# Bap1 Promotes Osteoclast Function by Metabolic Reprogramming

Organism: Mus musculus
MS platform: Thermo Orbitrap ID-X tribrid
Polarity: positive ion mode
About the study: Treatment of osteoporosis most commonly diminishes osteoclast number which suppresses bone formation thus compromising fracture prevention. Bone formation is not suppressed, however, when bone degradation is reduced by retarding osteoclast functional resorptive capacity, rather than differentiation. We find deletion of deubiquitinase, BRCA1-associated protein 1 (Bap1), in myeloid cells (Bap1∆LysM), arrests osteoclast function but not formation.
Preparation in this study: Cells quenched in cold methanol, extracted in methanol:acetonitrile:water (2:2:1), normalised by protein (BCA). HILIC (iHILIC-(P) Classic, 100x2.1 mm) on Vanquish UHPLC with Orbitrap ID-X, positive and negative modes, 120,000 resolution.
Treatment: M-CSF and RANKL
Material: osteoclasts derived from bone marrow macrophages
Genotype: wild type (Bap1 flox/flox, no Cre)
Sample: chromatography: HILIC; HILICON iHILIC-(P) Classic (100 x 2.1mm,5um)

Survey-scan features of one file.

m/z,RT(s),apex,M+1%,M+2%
198.185,452,4.7e3,-,-
146.980,453,1.4e5,-,-
96.056,453,8.9e3,-,-
125.096,453,5.9e3,-,-
183.102,453,5.4e3,-,-
225.135,453,4.5e3,-,-
417.240,455,7.2e4,42,-
234.077,455,6.1e4,-,-
568.515,455,1.2e4,-,-
289.162,455,1.2e4,-,-
345.201,455,9.5e3,-,-
538.083,455,9.1e3,-,-
139.087,455,9.0e3,-,-
323.156,455,9.0e3,-,-
141.113,455,8.9e3,-,-
444.380,455,8.5e3,-,-
137.071,455,8.5e3,-,-
272.043,455,8.4e3,-,-
297.242,455,5.9e3,-,-
114.103,455,5.8e3,-,-
98.984,455,4.9e3,-,-
164.082,455,4.3e3,-,-
127.061,455,3.4e3,-,-
497.259,457,4.3e4,59,-
419.245,457,3.3e4,39,-
447.242,457,3.3e4,46,-
449.077,457,2.6e4,-,-
456.761,457,2.6e4,42,-
261.037,457,2.5e4,-,-
685.805,457,2.0e4,-,-
552.772,457,1.7e4,55,-
261.156,457,1.5e4,-,-
133.063,457,1.2e4,-,-
243.074,457,1.1e4,-,-
357.123,457,1.1e4,-,-
132.066,457,1.1e4,-,-
488.806,457,9.2e3,-,-
138.103,457,8.7e3,-,-
406.204,457,8.7e3,-,-
142.948,457,8.6e3,-,-
